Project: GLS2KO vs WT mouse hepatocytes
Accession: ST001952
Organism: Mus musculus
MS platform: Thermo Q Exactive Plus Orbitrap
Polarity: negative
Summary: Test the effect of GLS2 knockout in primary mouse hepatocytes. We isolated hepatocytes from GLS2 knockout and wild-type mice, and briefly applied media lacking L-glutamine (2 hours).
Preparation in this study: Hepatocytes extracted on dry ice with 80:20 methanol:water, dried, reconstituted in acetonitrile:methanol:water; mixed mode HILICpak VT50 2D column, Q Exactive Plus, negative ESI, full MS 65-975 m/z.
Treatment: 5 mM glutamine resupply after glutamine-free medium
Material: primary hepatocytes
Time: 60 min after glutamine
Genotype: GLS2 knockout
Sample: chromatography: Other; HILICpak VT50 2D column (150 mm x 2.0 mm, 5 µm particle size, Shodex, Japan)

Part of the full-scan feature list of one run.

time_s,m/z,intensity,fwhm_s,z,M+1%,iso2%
84,108.020,2.8e5,19,-,-,-
84,804.575,2.0e5,9,1,50,-
84,830.596,1.3e5,7,1,51,15
84,824.549,9.2e4,9,1,38,-
84,145.051,7.1e4,8,-,-,-
84,214.108,5.5e4,7,-,-,-
85,131.035,8.8e4,11,-,-,-
86,119.035,3.3e5,10,1,5,31
86,126.952,1.2e5,11,-,-,-
86,126.886,5.8e4,7,-,-,-
87,165.019,3.2e5,11,1,8,-
87,144.067,3.2e5,15,-,-,-
87,190.885,3.1e5,13,-,-,-
87,126.885,2.0e5,6,-,-,-
87,229.119,1.6e5,10,1,10,-
87,158.082,1.1e5,66,-,-,-
87,126.924,1.0e5,3,-,-,-
87,188.093,9.1e4,10,-,-,-
87,800.549,9.0e4,9,1,62,-
87,202.072,6.0e4,10,-,-,-
87,100.961,5.8e4,13,-,-,-
87,112.040,5.2e4,13,-,-,-
87,100.004,5.2e4,12,-,-,-
88,106.041,2.4e5,33,-,-,-
88,126.925,1.8e5,8,-,-,-
88,68.014,1.6e5,10,-,-,-
88,117.019,1.0e5,96,-,-,-
88,342.265,5.8e4,7,1,20,-
89,126.858,1.2e5,4,-,-,-
89,126.935,5.2e4,4,-,-,-
89,126.890,5.2e4,3,-,-,-
90,340.250,9.9e4,6,1,14,-
91,126.859,7.2e4,4,-,-,-
92,762.513,2.6e5,3,1,42,16
92,371.933,8.6e4,4,-,-,-
92,738.511,8.5e4,3,1,42,-
92,714.512,6.6e4,4,1,37,-
92,788.528,6.0e4,3,-,-,-
92,485.283,5.8e4,4,-,-,-
93,114.936,2.7e5,14,-,-,-
93,568.363,1.6e5,3,-,-,-
93,116.935,1.0e5,15,-,-,-
93,98.848,7.0e4,4,-,-,-
93,242.990,6.4e4,4,-,-,-
94,480.310,1.4e5,4,1,25,-
94,187.109,1.3e5,4,-,-,-
94,452.279,1.3e5,4,1,22,-
94,564.332,1.2e5,4,1,27,-
94,360.715,9.7e4,6,-,-,-
94,362.715,7.6e4,6,-,-,-
94,96.960,6.6e4,4,-,-,-
94,228.994,6.5e4,4,-,-,-
94,74.025,5.6e4,4,-,-,-
94,198.114,5.2e4,4,-,-,-
95,210.866,1.1e5,4,-,-,-
95,331.235,7.6e4,3,-,-,-
96,212.921,3.4e5,3,-,-,-
96,282.907,3.4e5,3,-,-,-
96,502.842,1.7e5,3,-,-,-
96,198.945,1.5e5,4,-,-,-
96,636.822,3.7e5,3,-,-,-
96,704.811,2.3e5,3,-,-,-
96,772.800,1.9e5,3,-,-,-
96,112.946,9.4e4,4,-,-,-
96,908.775,8.5e4,3,-,-,-
96,638.820,6.6e4,3,-,-,-
96,706.807,5.5e4,3,-,-,-
97,824.812,3.4e5,4,1,22,15
97,892.799,1.8e5,5,1,17,6
97,840.788,1.5e5,3,-,-,-
97,714.843,7.9e4,3,-,-,-
97,790.819,7.0e4,2,-,-,-
97,680.849,6.1e4,3,-,-,-
98,774.846,1.7e5,11,1,27,-
98,748.839,1.3e5,4,-,-,-
98,816.825,1.2e5,6,-,-,-
98,706.856,1.2e5,9,-,-,-
98,112.693,1.0e5,5,-,-,-
98,850.821,8.9e4,3,-,-,-
98,918.808,6.3e4,7,-,-,-
99,876.827,3.4e5,11,-,-,-
99,732.863,3.1e5,9,-,-,-
99,766.859,2.6e5,10,1,23,-
99,698.870,2.4e5,9,1,19,-
99,944.815,1.5e5,10,1,17,-
99,910.820,1.2e5,7,1,31,-
99,767.360,9.8e4,8,2,61,-
99,664.874,9.3e4,10,-,-,-
99,835.346,6.9e4,9,2,80,-
99,843.335,6.3e4,3,2,76,-
99,759.873,5.0e4,3,-,-,-
100,112.968,1.3e5,7,-,-,-
101,928.839,2.2e5,11,1,24,-
101,690.883,2.0e5,10,-,-,-
101,868.840,1.7e5,10,1,21,-
101,842.834,1.4e5,9,1,34,-
101,801.353,1.0e5,7,2,54,-
101,248.561,9.2e4,5,-,-,-
101,249.363,8.1e4,5,-,-,-
101,691.385,7.1e4,6,-,-,-
101,316.372,6.8e4,8,-,-,-
102,113.109,3.7e5,7,-,-,-
102,758.872,2.3e5,10,-,-,-
102,902.832,1.3e5,9,-,-,-
102,894.846,8.4e4,9,-,-,-
102,725.377,6.9e4,6,-,-,-
102,877.829,5.4e4,9,1,53,-
102,800.852,3.0e5,9,1,19,-
102,834.844,2.0e5,9,1,27,-
102,112.946,1.4e5,9,3,34,-
102,84.991,1.4e5,18,-,-,-
102,826.858,1.4e5,9,1,21,-
102,112.969,1.1e5,4,-,-,-
102,936.826,1.0e5,10,-,-,-
102,733.364,7.8e4,9,2,55,-
102,112.405,7.7e4,9,-,-,-
102,759.372,7.1e4,6,-,-,-
103,249.362,1.2e5,6,-,-,-
103,248.559,1.1e5,9,-,-,-
103,317.525,7.7e4,8,-,-,-
103,180.724,6.0e4,13,-,-,-
103,827.360,5.7e4,9,2,50,-
103,112.404,5.4e4,6,-,-,-
104,113.571,1.1e5,6,-,-,-
104,112.405,1.1e5,6,-,-,-
104,356.941,5.1e4,9,-,-,-
105,113.571,1.1e5,9,-,-,-
106,113.025,1.1e5,15,-,-,-
106,288.953,5.3e4,9,-,-,-
107,68.014,1.6e5,12,-,-,-
107,87.020,6.2e4,17,-,-,-
108,113.003,1.2e5,5,-,-,-
108,112.970,8.2e4,3,-,-,-
108,112.969,5.4e4,9,-,-,-
109,65.014,3.8e5,22,-,-,-
109,113.002,9.2e4,4,-,-,-
110,68.014,1.6e5,15,-,-,-
111,116.072,6.3e4,35,-,-,-
114,112.863,2.8e5,5,-,-,-
114,113.003,6.0e4,5,-,-,-
114,112.946,5.5e4,12,-,-,-
117,83.025,3.6e5,22,-,-,-
117,112.969,9.5e4,15,-,-,-
119,248.559,5.0e4,4,-,-,-
121,620.848,2.6e5,14,1,11,11
121,688.837,2.2e5,13,1,10,-
121,756.825,1.8e5,13,1,13,14
121,534.829,1.7e5,13,1,9,-
121,824.811,1.4e5,11,-,-,-
121,102.056,1.1e5,10,-,-,-
121,446.027,7.1e4,20,-,-,-
121,670.807,6.1e4,12,-,-,-
121,550.920,5.7e4,12,-,-,-
121,782.832,5.6e4,11,-,-,-
122,346.959,1.3e5,16,-,-,-
122,131.036,5.0e4,12,-,-,-
122,486.868,5.0e4,15,-,-,-
123,484.871,3.7e5,17,-,-,-
123,398.855,3.6e5,13,1,5,-
123,552.858,3.2e5,17,-,-,-
123,348.896,2.4e5,13,1,5,-
123,466.843,2.3e5,13,1,6,-
123,416.884,2.2e5,17,1,8,21
123,310.052,1.5e5,13,1,12,-
123,113.109,1.5e5,23,-,-,-
123,278.971,1.4e5,16,-,-,-
123,414.829,1.2e5,13,-,-,-
123,602.818,1.1e5,12,-,-,-
123,482.816,1.1e5,12,-,-,-
123,414.946,1.0e5,13,-,-,-
123,378.040,9.6e4,18,1,17,-
123,618.794,6.7e4,13,-,-,-
123,514.014,6.6e4,12,-,-,-
123,482.934,6.4e4,15,-,-,-
123,568.833,5.8e4,14,-,-,-
123,171.028,5.3e4,16,-,-,-
123,704.811,5.0e4,17,-,-,-
124,112.863,3.4e5,5,-,-,-
124,129.963,5.1e4,11,-,-,-
125,83.025,3.9e5,6,-,-,-
125,102.957,2.5e5,5,-,-,-
125,100.946,2.0e5,9,-,-,-
127,330.868,2.9e5,13,1,4,-
127,327.907,2.2e5,11,-,-,-
127,196.947,2.2e5,12,-,-,-
127,110.036,1.8e5,6,1,5,-
127,550.803,9.0e4,13,-,-,-
127,224.903,8.4e4,11,-,-,-
127,169.012,5.8e4,11,-,-,-
128,113.024,5.2e4,4,-,-,-
129,292.773,1.5e5,10,-,-,-
129,90.010,7.6e4,83,-,-,-
129,108.020,3.1e5,225,-,-,-
129,106.041,2.9e5,55,-,-,-
129,68.014,2.1e5,11,-,-,-
129,110.036,1.9e5,47,-,-,-
129,112.863,1.9e5,4,-,-,-
129,355.938,1.8e5,5,-,-,-
129,238.932,1.6e5,8,-,-,-
129,104.954,1.3e5,8,-,-,-
129,306.919,1.2e5,11,-,-,-
129,210.866,1.1e5,11,-,-,-
129,280.908,1.1e5,13,-,-,-
129,113.035,9.7e4,57,-,-,-
129,120.057,8.0e4,209,-,-,-
129,82.041,7.1e4,89,-,-,-
129,210.984,6.8e4,14,-,-,-
129,278.854,6.6e4,11,-,-,-
129,124.052,6.6e4,141,-,-,-
129,184.864,6.5e4,5,-,-,-
129,346.842,6.4e4,12,-,-,-
129,129.976,6.1e4,12,-,-,-
129,119.036,5.3e4,24,-,-,-
129,131.036,5.1e4,29,-,-,-
129,97.041,5.1e4,30,-,-,-
129,374.907,5.0e4,12,-,-,-
130,187.109,1.3e5,3,-,-,-
130,540.331,1.1e5,3,-,-,-
130,388.156,1.1e5,3,-,-,-
130,82.030,7.9e4,23,-,-,-
130,74.025,7.4e4,4,-,-,-
130,142.051,6.9e4,8,-,-,-
130,608.319,6.1e4,3,-,-,-
130,339.233,5.3e4,7,1,30,-
131,135.045,9.8e4,3,-,-,-
131,228.994,9.2e4,4,-,-,-
131,122.000,8.4e4,3,-,-,-
131,762.513,6.4e4,3,-,-,-
131,357.917,5.2e4,3,-,-,-
131,208.098,5.0e4,3,-,-,-
132,149.995,3.3e5,3,-,-,-
132,144.045,1.3e5,3,-,-,-
132,151.040,9.4e4,6,-,-,-
132,250.145,7.1e4,5,-,-,-
135,732.863,5.6e4,6,-,-,-
135,112.863,3.9e5,7,-,-,-
135,127.051,3.0e5,7,-,-,-
135,126.759,3.0e5,5,-,-,-
136,328.237,5.2e4,7,-,-,-
137,126.760,7.7e4,6,-,-,-
138,68.014,1.6e5,6,-,-,-
139,102.056,2.6e5,8,-,-,-
139,112.864,1.3e5,6,-,-,-
139,113.003,5.4e4,5,-,-,-
140,341.922,2.6e5,28,-,-,-
140,327.233,2.6e5,7,-,-,-
140,89.024,2.5e5,166,-,-,-
140,121.030,1.6e5,7,1,8,-
140,303.233,8.8e4,6,1,28,-
140,103.015,6.2e4,104,-,-,-
140,112.969,5.7e4,7,-,-,-
140,112.946,5.2e4,15,-,-,-
143,68.014,1.6e5,6,-,-,-
145,279.233,8.4e4,7,1,15,-
145,248.843,5.5e4,17,-,-,-
146,102.056,2.0e5,18,-,-,-
146,281.249,4.9e4,10,-,-,-
148,112.969,6.3e4,3,-,-,-
152,68.014,1.5e5,8,-,-,-
153,127.015,8.5e4,201,-,-,-
156,113.108,2.6e5,8,-,-,-
156,127.051,2.3e5,8,-,-,-
157,68.014,1.5e5,8,-,-,-
161,112.863,2.6e5,8,-,-,-
161,126.759,2.0e5,8,-,-,-
165,101.024,1.1e5,5,-,-,-
165,68.014,1.6e5,13,-,-,-
165,113.109,9.8e4,4,-,-,-
165,127.052,7.0e4,5,-,-,-
165,102.957,6.1e4,27,-,-,-
166,112.969,6.7e4,4,-,-,-
166,84.991,5.4e4,48,-,-,-
168,480.310,1.1e5,13,1,22,-
171,360.715,1.3e5,57,-,-,-
172,112.969,5.8e4,10,-,-,-
176,106.041,2.2e5,6,-,-,-
176,112.863,1.8e5,4,-,-,-
176,126.758,1.4e5,5,-,-,-
177,452.279,2.0e5,11,1,18,-
177,102.056,1.9e5,6,-,-,-
177,362.715,1.4e5,56,-,-,-
177,725.879,5.8e4,44,1,42,-
177,126.925,5.2e4,8,-,-,-
178,112.863,2.7e5,5,-,-,-
178,127.051,2.6e5,7,-,-,-
178,68.014,1.7e5,11,-,-,-
178,110.036,1.4e5,6,-,-,-
178,113.002,7.3e4,10,-,-,-
179,126.759,1.3e5,6,-,-,-
179,113.109,1.0e5,6,-,-,-
181,112.863,2.7e5,7,-,-,-
181,126.759,1.8e5,5,-,-,-
181,102.056,1.8e5,10,-,-,-
181,101.024,1.5e5,11,-,-,-
181,112.864,8.5e4,8,-,-,-
181,657.891,5.8e4,56,-,-,-
181,113.571,5.6e4,10,-,-,-
183,110.036,1.3e5,7,-,-,-
186,860.853,1.5e5,44,-,-,-
186,792.864,2.8e5,44,1,17,-
186,138.020,8.9e4,11,-,-,-
186,758.872,7.7e4,19,-,-,-
186,826.858,5.8e4,44,1,20,-
189,113.108,2.2e5,5,-,-,-
191,112.405,5.3e4,9,-,-,-
191,113.571,5.2e4,4,-,-,-
192,110.036,1.3e5,17,1,6,-
192,111.020,7.1e4,51,-,-,-
193,126.759,1.6e5,3,-,-,-
195,102.056,2.1e5,18,-,-,-
195,106.041,2.1e5,24,-,-,-
195,928.839,7.9e4,45,-,-,-
198,113.108,2.8e5,7,-,-,-
199,112.863,3.2e5,6,-,-,-
199,126.759,2.5e5,3,-,-,-
199,127.051,2.3e5,9,-,-,-
199,690.883,5.8e4,23,-,-,-
200,112.863,2.3e5,6,-,-,-
200,112.405,5.1e4,4,-,-,-
206,112.863,3.3e5,4,-,-,-
206,126.759,2.9e5,4,-,-,-
206,113.002,6.5e4,6,-,-,-
206,112.968,4.9e4,3,-,-,-
207,126.885,6.2e4,8,-,-,-
208,113.109,1.4e5,12,-,-,-
208,112.969,6.0e4,14,-,-,-
208,126.925,5.8e4,6,-,-,-
209,114.990,2.5e5,31,-,-,-
211,126.759,2.3e5,5,-,-,-
211,112.863,2.3e5,5,-,-,-
216,102.056,2.2e5,18,-,-,-
218,102.957,6.9e4,64,-,-,-
226,113.036,7.4e4,14,-,-,-
226,82.030,6.5e4,58,1,11,-
230,102.056,2.3e5,10,-,-,-
230,127.052,6.1e4,9,-,-,-
231,126.760,6.4e4,5,-,-,-
232,127.051,3.6e5,6,-,-,-
232,126.759,3.1e5,6,-,-,-
232,113.108,2.3e5,6,1,3,-
232,112.863,2.0e5,6,-,-,-
232,116.025,1.0e5,136,-,-,-
236,116.934,8.3e4,28,-,-,-
236,126.885,5.4e4,6,-,-,-
237,93.029,7.9e4,29,-,-,-
237,103.015,6.8e4,18,-,-,-
238,65.014,3.6e5,66,-,-,-
243,242.065,2.5e5,192,-,-,-
243,144.067,1.5e5,167,-,-,-
243,116.935,8.4e4,22,-,-,-
243,65.014,3.9e5,45,-,-,-
243,103.040,3.8e5,122,-,-,-
243,68.014,1.8e5,69,-,-,-
249,113.108,1.4e5,5,-,-,-
249,114.990,1.2e5,31,-,-,-
249,113.036,9.8e4,20,-,-,-
251,127.052,5.7e4,13,-,-,-
252,134.047,1.6e5,15,-,-,-
253,126.213,5.6e4,14,-,-,-
256,126.924,5.4e4,6,-,-,-
258,126.885,5.9e4,6,-,-,-
260,127.051,3.1e5,11,-,-,-
262,126.759,2.9e5,4,-,-,-
263,126.885,6.9e4,9,-,-,-
263,126.924,5.5e4,8,-,-,-
265,333.938,9.3e4,13,-,-,-
265,91.030,7.4e4,52,-,-,-
265,469.913,5.4e4,14,-,-,-
267,146.966,3.6e5,8,-,-,-
268,341.923,2.5e5,20,-,-,-
268,265.951,8.5e4,10,-,-,-
268,401.926,6.7e4,11,-,-,-
268,126.925,6.0e4,11,-,-,-
268,197.963,5.8e4,11,-,-,-
268,159.986,5.3e4,11,-,-,-
268,126.952,5.0e4,9,-,-,-
268,126.885,8.7e4,4,-,-,-
269,127.602,6.4e4,4,-,-,-
270,113.036,8.1e4,20,-,-,-
272,127.052,1.5e5,9,-,-,-
272,126.760,1.5e5,9,-,-,-
274,82.030,6.7e4,46,-,-,-
274,126.213,6.2e4,6,-,-,-
275,127.602,6.3e4,5,-,-,-
276,106.041,2.6e5,81,-,-,-
276,116.025,1.0e5,53,-,-,-
276,112.052,9.6e4,111,-,-,-
279,126.759,3.6e5,5,-,-,-
281,127.051,2.6e5,4,-,-,-
282,116.935,7.7e4,5,-,-,-
284,102.056,3.0e5,4,-,-,-
286,157.037,1.5e5,19,1,5,10
287,261.959,3.0e5,15,1,6,-
287,126.926,5.6e4,4,-,-,-
289,127.052,2.7e5,8,-,-,-
289,126.759,2.6e5,7,-,-,-
293,87.009,1.0e5,43,-,-,-
293,113.036,9.2e4,102,-,-,-
293,103.015,6.8e4,91,-,-,-
295,127.052,1.3e5,6,-,-,-
